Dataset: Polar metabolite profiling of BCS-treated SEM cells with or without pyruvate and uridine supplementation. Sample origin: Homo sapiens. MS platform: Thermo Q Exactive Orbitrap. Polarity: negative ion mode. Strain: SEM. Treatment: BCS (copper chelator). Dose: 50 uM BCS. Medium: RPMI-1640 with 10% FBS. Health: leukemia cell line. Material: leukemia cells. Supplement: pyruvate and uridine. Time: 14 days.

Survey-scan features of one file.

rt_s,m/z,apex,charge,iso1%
334,87.885,2.2e7,-,-
334,198.002,2.4e6,-,-
334,167.988,1.7e6,-,-
334,235.977,1.5e6,-,-
335,394.965,2.4e9,1,17
335,321.984,3.8e6,-,-
335,306.985,3.8e8,-,-
335,260.992,2.9e7,-,-
335,205.986,1.5e7,-,-
335,276.988,1.5e7,-,-
335,155.992,9.0e6,-,-
335,308.990,4.8e6,-,-
335,111.994,3.0e6,-,-
335,278.983,2.1e6,-,-
335,201.002,1.8e6,-,-
336,258.010,6.4e6,-,-
336,395.914,2.0e6,-,-
337,394.938,1.8e7,-,-
337,155.000,1.2e7,-,-
337,394.750,3.8e6,-,-
337,257.865,3.4e6,-,-
337,154.996,2.2e6,-,-
337,138.980,1.6e6,-,-
337,184.961,1.6e6,-,-
337,78.905,1.4e6,-,-
338,396.961,2.0e8,1,16
338,122.991,3.2e7,-,-
338,394.999,5.7e6,-,-
338,205.974,1.6e6,-,-
338,246.984,1.3e6,-,-
339,394.897,4.1e6,-,-
339,261.203,2.3e6,-,-
340,308.981,3.4e7,-,-
340,139.989,1.7e7,-,-
340,394.992,1.5e7,-,-
340,257.870,5.2e6,-,-
340,307.003,2.5e6,-,-
340,139.023,1.9e6,-,-
341,257.959,7.7e6,-,-
341,226.008,2.7e6,-,-
341,257.963,5.8e6,-,-
341,139.985,2.9e6,-,-
341,153.989,2.4e6,-,-
341,123.986,1.4e6,-,-
343,258.091,5.6e6,-,-
343,94.996,2.1e6,-,-
343,168.045,2.1e6,-,-
344,395.166,2.4e6,-,-
345,226.008,1.6e6,-,-
345,228.013,2.8e7,1,11
345,758.971,9.0e6,1,43
345,272.002,7.3e6,-,-
345,269.039,4.8e6,1,16
345,198.014,4.4e6,1,11
345,130.087,2.2e6,-,-
347,138.002,6.1e6,-,-
347,183.000,1.5e6,-,-
348,89.024,2.4e7,1,3
348,181.992,1.4e7,1,8
348,80.965,2.8e6,-,-
348,380.986,2.5e6,1,16
348,283.264,1.3e6,-,-
350,379.978,1.3e6,-,-
351,129.019,4.1e6,-,-
351,94.981,2.1e6,-,-
353,138.020,8.7e6,-,-
353,167.005,3.8e6,-,-
353,760.969,1.3e6,-,-
354,255.233,2.3e6,-,-
356,219.175,1.6e6,-,-
358,367.007,3.4e6,-,-
359,137.104,2.0e6,-,-
362,111.009,2.3e6,1,6
363,130.087,3.4e6,1,8
366,347.026,1.4e6,-,-
366,391.033,4.7e6,1,12
366,99.009,3.2e6,-,-
366,111.009,3.0e6,-,-
366,112.988,2.4e6,-,-
367,394.966,7.8e8,1,17
367,257.982,3.5e8,1,16
367,306.985,1.2e8,1,14
367,229.987,1.8e7,1,13
367,350.976,1.4e7,1,17
367,260.992,1.1e7,1,9
367,275.980,8.3e6,-,-
367,303.975,8.3e6,-,-
367,273.976,7.6e6,1,16
367,426.937,5.5e6,-,-
367,364.990,4.8e6,-,-
367,261.979,4.8e6,-,-
367,276.987,4.5e6,-,-
367,233.982,2.7e6,-,-
367,398.958,2.3e6,-,-
367,232.974,2.2e6,-,-
367,409.043,2.2e6,1,15
367,394.763,1.8e6,-,-
367,586.992,1.6e6,1,27
367,245.982,1.5e6,-,-
367,242.981,1.5e6,-,-
